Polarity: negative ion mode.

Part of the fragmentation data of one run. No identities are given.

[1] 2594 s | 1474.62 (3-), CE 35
m/z (Th)	Abundance [%]
1358.46	33
1373.10	33
1378.69	29
1384.07	26
1389.02	26
1390.17	79
1391.37	33
1394.51	42
1400.63	34
1409.23	25
1431.52	35
1434.24	35
1435.17	65
1436.10	61
1437.12	35
1437.87	45
1438.65	26
1440.76	63
1441.91	65
1444.77	31
1445.79	71
1446.60	52
1447.22	90
1448.27	50
1451.09	63
1451.81	42
1452.87	87
1453.75	100

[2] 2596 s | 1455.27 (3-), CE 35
m/z (Th)	Abundance [%]
1053.87	15
1096.19	15
1402.34	17
1405.46	15
1406.87	21
1410.32	16
1411.37	18
1412.22	24
1412.90	26
1413.60	22
1415.87	37
1416.74	71
1417.75	25
1418.76	42
1419.57	24
1420.66	24
1421.63	29
1422.38	56
1423.22	57
1425.87	27
1426.63	50
1427.57	100
1428.76	72
1431.50	20
1432.50	42
1433.47	90
1434.57	83
1437.30	15

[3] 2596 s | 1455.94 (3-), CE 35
m/z (Th)	Abundance [%]
1391.22	18
1404.96	17
1407.75	18
1410.48	23
1411.60	26
1412.59	29
1413.60	27
1414.97	16
1416.04	21
1416.80	68
1417.85	42
1418.91	17
1420.34	15
1421.61	26
1422.55	64
1423.32	54
1424.22	16
1426.49	45
1427.35	62
1428.06	88
1428.88	25
1429.76	25
1431.94	21
1432.93	63
1433.89	100
1434.82	61
1437.60	25
1438.37	16

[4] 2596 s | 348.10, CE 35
m/z (Th)	Abundance [%]
207.07	99
208.03	5
278.85	8
290.87	39
304.01	100
305.07	8

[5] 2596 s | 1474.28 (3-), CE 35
m/z (Th)	Abundance [%]
1373.31	27
1383.78	18
1384.70	20
1389.58	41
1391.11	24
1394.96	28
1400.62	18
1411.66	37
1412.56	19
1420.71	21
1424.73	23
1429.54	26
1430.55	19
1432.04	22
1433.87	24
1434.99	33
1435.75	62
1437.77	46
1441.23	56
1442.13	31
1445.37	51
1445.99	42
1446.64	68
1447.49	24
1448.40	32
1451.19	20
1452.32	87
1453.39	100

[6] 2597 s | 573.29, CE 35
m/z (Th)	Abundance [%]
203.21	9
217.17	18
247.02	4
265.04	16
347.75	11
349.65	17
363.12	15
364.33	6
393.14	5
411.23	25
412.27	9
504.15	7
505.01	6
505.76	4
516.75	5
526.78	4
544.41	5
555.18	100
556.30	22

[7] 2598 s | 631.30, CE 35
m/z (Th)	Abundance [%]
221.10	31
262.90	16
264.21	5
411.15	26
433.52	5
451.25	8
469.17	100
470.27	21
483.50	6
489.06	9
490.97	7
561.92	13
562.61	12
563.84	12
564.72	8
569.32	9
570.24	9
571.81	13
573.13	65
574.18	14
583.66	27
584.93	13
586.02	20
586.91	12
595.18	32
611.89	10
613.20	32
614.11	18

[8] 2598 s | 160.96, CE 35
m/z (Th)	Abundance [%]
88.67	5
98.90	11
103.94	5
125.00	67
126.18	7
131.09	9
133.94	4
160.97	100

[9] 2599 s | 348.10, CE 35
m/z (Th)	Abundance [%]
206.99	100
278.91	6
290.83	39
304.07	99
305.13	5

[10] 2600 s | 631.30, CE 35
m/z (Th)	Abundance [%]
221.07	26
262.90	24
320.84	5
411.05	18
412.29	10
451.41	8
469.24	100
470.26	19
488.87	20
490.94	9
494.53	5
545.19	11
555.09	13
562.10	11
563.73	6
569.43	7
573.22	46
574.17	20
583.60	26
584.82	16
587.39	9
588.42	11
595.12	11
608.18	6
612.01	6
613.18	49
614.22	23
629.77	6

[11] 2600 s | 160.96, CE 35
m/z (Th)	Abundance [%]
58.91	4
87.89	6
100.93	7
114.38	5
124.96	84
130.93	6
160.92	100

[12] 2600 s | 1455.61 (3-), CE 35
m/z (Th)	Abundance [%]
1096.46	19
1401.55	25
1406.91	24
1408.31	24
1411.74	31
1412.70	23
1413.31	22
1414.04	16
1415.05	15
1416.14	76
1417.05	71
1418.77	28
1419.78	28
1420.88	25
1421.89	35
1423.11	85
1423.94	28
1425.43	17
1426.27	42
1427.18	67
1428.06	77
1429.16	62
1430.11	17
1432.66	56
1433.60	92
1434.58	100
1437.37	18
1438.14	30

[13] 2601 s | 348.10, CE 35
m/z (Th)	Abundance [%]
206.92	100
207.95	5
278.84	7
290.83	42
303.99	97
305.09	6

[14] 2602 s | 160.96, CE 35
m/z (Th)	Abundance [%]
71.23	3
89.11	3
102.82	3
113.00	3
115.89	4
124.95	52
125.98	5
131.05	5
132.98	5
160.95	100

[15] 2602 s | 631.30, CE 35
m/z (Th)	Abundance [%]
221.07	18
262.97	23
366.05	8
409.89	10
410.93	22
469.25	100
470.25	28
488.79	10
547.11	10
555.21	6
561.75	6
562.87	7
564.10	7
569.21	15
571.80	6
573.28	63
574.24	13
583.62	32
584.62	28
585.46	5
586.40	8
587.34	6
588.07	9
594.99	13
596.24	7
611.00	10
613.24	69
614.05	8

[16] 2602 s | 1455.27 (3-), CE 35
m/z (Th)	Abundance [%]
1395.82	19
1401.67	20
1405.60	14
1406.62	15
1407.36	25
1410.67	35
1411.70	25
1412.97	37
1414.07	20
1415.15	14
1416.16	72
1416.92	49
1417.83	38
1418.86	43
1419.65	21
1420.53	19
1421.52	38
1422.48	88
1423.40	51
1425.78	30
1426.71	48
1427.50	100
1428.37	42
1429.35	72
1432.55	51
1433.64	97
1434.59	72
1437.57	23

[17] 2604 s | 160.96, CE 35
m/z (Th)	Abundance [%]
85.24	2
86.85	2
124.94	51
125.92	3
128.93	3
130.96	7
160.89	100

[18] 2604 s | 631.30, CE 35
m/z (Th)	Abundance [%]
221.12	19
262.73	24
264.11	13
365.99	28
367.15	15
405.30	11
411.05	23
469.14	100
470.18	47
490.71	23
493.71	26
539.34	11
546.74	18
561.69	20
562.81	27
564.88	14
573.07	85
574.14	45
583.86	83
584.96	45
586.12	21
587.13	27
588.18	20
595.17	14
597.83	18
611.38	26
613.24	90
614.22	35

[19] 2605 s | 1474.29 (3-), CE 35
m/z (Th)	Abundance [%]
1373.01	42
1379.04	26
1384.51	27
1389.89	43
1390.85	36
1394.47	43
1400.11	40
1411.70	46
1412.59	27
1420.59	23
1430.53	22
1432.31	35
1434.46	56
1435.53	59
1436.51	36
1437.83	46
1439.99	27
1441.05	54
1441.95	64
1445.03	33
1445.92	89
1446.70	67
1447.63	43
1448.42	27
1451.44	62
1452.35	76
1453.19	100
1454.05	31

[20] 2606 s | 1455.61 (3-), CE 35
m/z (Th)	Abundance [%]
1096.11	13
1401.84	24
1402.66	13
1406.17	14
1407.48	22
1408.65	16
1410.84	19
1413.09	40
1413.93	20
1415.24	19
1416.26	53
1417.22	45
1418.61	31
1419.46	17
1422.13	70
1423.09	54
1424.00	17
1425.97	20
1426.82	55
1427.65	75
1428.43	32
1429.08	38
1429.98	28
1432.04	38
1433.42	100
1434.42	72
1435.32	32
1437.73	38

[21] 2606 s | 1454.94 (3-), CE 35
m/z (Th)	Abundance [%]
1268.20	17
1390.42	18
1400.88	20
1401.79	29
1404.91	46
1406.79	16
1407.53	26
1410.36	23
1411.18	30
1411.97	27
1413.07	47
1415.51	40
1416.47	81
1417.17	19
1418.73	21
1419.40	38
1421.12	28
1422.14	73
1423.08	69
1424.08	17
1426.60	62
1427.63	79
1428.51	32
1429.32	40
1431.84	18
1432.64	30
1433.47	66
1434.58	100

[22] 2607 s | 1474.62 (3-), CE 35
m/z (Th)	Abundance [%]
1383.60	44
1390.32	62
1391.23	31
1393.95	28
1394.91	33
1412.41	32
1421.01	33
1424.65	31
1429.57	34
1430.50	29
1431.54	34
1432.39	43
1435.26	73
1435.94	67
1436.72	33
1437.92	42
1439.98	32
1440.72	27
1441.41	83
1442.30	52
1445.31	54
1446.28	100
1447.35	68
1451.17	47
1452.12	50
1452.81	86
1453.51	52
1456.46	37

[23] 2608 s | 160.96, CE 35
m/z (Th)	Abundance [%]
58.86	2
92.80	6
96.90	8
121.17	4
124.93	33
125.96	3
127.05	8
131.14	9
160.97	100

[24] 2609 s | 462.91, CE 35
m/z (Th)	Abundance [%]
218.96	7
394.92	9
404.01	18
404.83	100
405.91	18

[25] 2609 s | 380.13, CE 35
m/z (Th)	Abundance [%]
265.01	42
302.08	100
303.17	15
310.71	5

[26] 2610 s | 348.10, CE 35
m/z (Th)	Abundance [%]
206.97	93
208.09	5
278.88	7
290.90	39
304.05	100
305.08	6

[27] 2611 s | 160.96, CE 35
m/z (Th)	Abundance [%]
113.10	4
124.93	52
160.95	100

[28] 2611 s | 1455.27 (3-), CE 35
m/z (Th)	Abundance [%]
1401.94	22
1402.60	19
1404.82	34
1406.46	22
1407.68	26
1410.04	20
1410.80	29
1411.73	23
1412.85	48
1415.35	16
1416.27	55
1417.22	48
1418.11	51
1419.21	39
1420.32	21
1421.47	31
1422.54	97
1423.34	39
1426.48	69
1427.51	100
1428.39	81
1429.24	58
1430.05	21
1432.29	79
1433.31	74
1434.16	98
1434.86	76
1437.79	28

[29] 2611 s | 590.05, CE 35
m/z (Th)	Abundance [%]
206.95	54
207.85	9
218.83	4
276.98	5
304.18	70
305.20	6
370.19	4
390.67	4
415.54	4
449.01	74
449.97	20
452.61	11
454.31	10
462.69	15
463.91	5
496.89	13
520.78	24
521.90	9
522.82	100
530.36	5
531.87	67
532.96	17
541.81	17
542.79	10
543.90	8
544.87	10
545.65	7
571.49	10

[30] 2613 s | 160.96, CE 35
m/z (Th)	Abundance [%]
92.74	3
100.94	6
115.98	7
117.03	3
124.83	66
125.81	3
128.90	5
131.10	6
132.77	8
141.84	3
160.94	100

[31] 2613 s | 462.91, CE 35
m/z (Th)	Abundance [%]
218.84	6
220.86	5
394.81	4
402.87	9
404.00	20
404.83	100
405.92	13

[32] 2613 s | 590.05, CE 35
m/z (Th)	Abundance [%]
207.05	55
207.96	6
218.84	12
304.11	100
305.16	10
369.63	8
405.19	5
448.82	89
449.94	28
452.32	12
460.84	7
462.93	9
464.61	7
496.95	7
519.71	6
520.66	20
521.90	22
522.79	81
524.78	9
530.51	8
532.00	72
532.91	14
542.96	21
543.94	22
544.80	19
545.99	12
565.14	9
571.19	9

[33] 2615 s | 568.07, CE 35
m/z (Th)	Abundance [%]
207.07	23
218.89	5
304.04	20
347.86	100
498.64	6
500.55	4
501.17	5
508.82	5
510.97	5
521.05	8
545.15	5
549.25	4

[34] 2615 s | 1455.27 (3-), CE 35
m/z (Th)	Abundance [%]
1395.33	15
1401.67	17
1405.26	23
1406.97	13
1410.96	32
1412.00	36
1412.80	27
1413.63	22
1415.70	18
1416.47	62
1417.33	35
1418.16	18
1418.94	30
1419.74	19
1420.73	23
1422.03	56
1423.08	100
1425.65	22
1426.72	58
1427.62	100
1428.55	54
1429.46	37
1431.73	26
1432.37	25
1433.34	86
1434.08	46
1434.72	69
1437.44	16

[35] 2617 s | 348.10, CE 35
m/z (Th)	Abundance [%]
206.99	100
278.87	6
290.85	35
303.99	95
305.12	7

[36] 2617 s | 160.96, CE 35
m/z (Th)	Abundance [%]
101.00	2
113.01	2
116.67	7
118.28	4
125.05	35
126.11	3
130.08	3
130.86	2
132.98	2
160.89	100

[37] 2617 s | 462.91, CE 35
m/z (Th)	Abundance [%]
218.98	5
220.99	6
403.88	11
404.78	100
405.82	16

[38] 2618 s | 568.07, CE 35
m/z (Th)	Abundance [%]
207.14	19
218.90	6
304.05	20
347.90	100
484.73	6
498.91	5
500.71	10
506.41	5
520.83	6
521.47	5
522.18	5
523.04	5

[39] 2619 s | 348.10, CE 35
m/z (Th)	Abundance [%]
206.97	94
207.98	4
278.88	5
290.86	39
304.06	100
305.14	6

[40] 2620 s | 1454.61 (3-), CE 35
m/z (Th)	Abundance [%]
1096.12	18
1401.70	31
1405.56	28
1407.53	35
1410.89	23
1411.97	29
1412.95	44
1413.75	19
1415.12	20
1416.14	72
1416.83	42
1417.64	57
1419.04	24
1420.03	28
1421.15	31
1422.21	55
1423.14	93
1424.11	19
1425.85	34
1426.84	84
1427.74	85
1428.76	72
1431.47	21
1432.50	67
1433.42	100
1434.25	80
1434.93	37
1437.80	37

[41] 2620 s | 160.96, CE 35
m/z (Th)	Abundance [%]
73.02	3
116.99	13
118.99	3
124.94	60
126.88	9
132.97	4
143.02	7
160.90	100

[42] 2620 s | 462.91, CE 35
m/z (Th)	Abundance [%]
218.90	5
221.00	4
394.99	4
403.97	16
404.79	100
405.80	17

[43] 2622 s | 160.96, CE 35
m/z (Th)	Abundance [%]
86.22	3
88.91	4
116.87	6
124.94	38
126.00	3
126.94	3
160.94	100

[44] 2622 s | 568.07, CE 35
m/z (Th)	Abundance [%]
207.03	27
304.02	16
324.63	6
347.77	100
498.78	6
500.10	4
500.81	17
510.84	6
522.68	8

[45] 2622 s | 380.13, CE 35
m/z (Th)	Abundance [%]
265.08	37
266.12	7
302.10	100
303.16	18
322.87	4
345.98	5

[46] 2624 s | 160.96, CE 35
m/z (Th)	Abundance [%]
113.75	3
115.02	3
115.62	4
124.92	38
125.97	4
131.21	10
142.91	6
160.91	100

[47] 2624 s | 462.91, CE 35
m/z (Th)	Abundance [%]
218.96	5
220.97	4
403.99	22
404.84	100
405.83	14

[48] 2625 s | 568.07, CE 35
m/z (Th)	Abundance [%]
207.13	17
303.98	15
347.88	100
500.69	8
508.97	7
510.95	8
520.98	5
521.93	6
549.10	5

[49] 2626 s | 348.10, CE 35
m/z (Th)	Abundance [%]
206.96	100
208.12	6
278.94	6
290.78	38
303.96	92
304.97	8

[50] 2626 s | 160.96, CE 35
m/z (Th)	Abundance [%]
81.06	5
85.08	3
115.07	12
117.04	6
124.99	62
130.92	8
132.35	3
132.95	3
143.79	3
160.84	100

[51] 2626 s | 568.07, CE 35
m/z (Th)	Abundance [%]
206.99	29
304.05	14
322.79	5
324.77	5
347.86	100
498.79	11
500.55	12
508.77	8
510.86	11
520.72	5
521.81	6
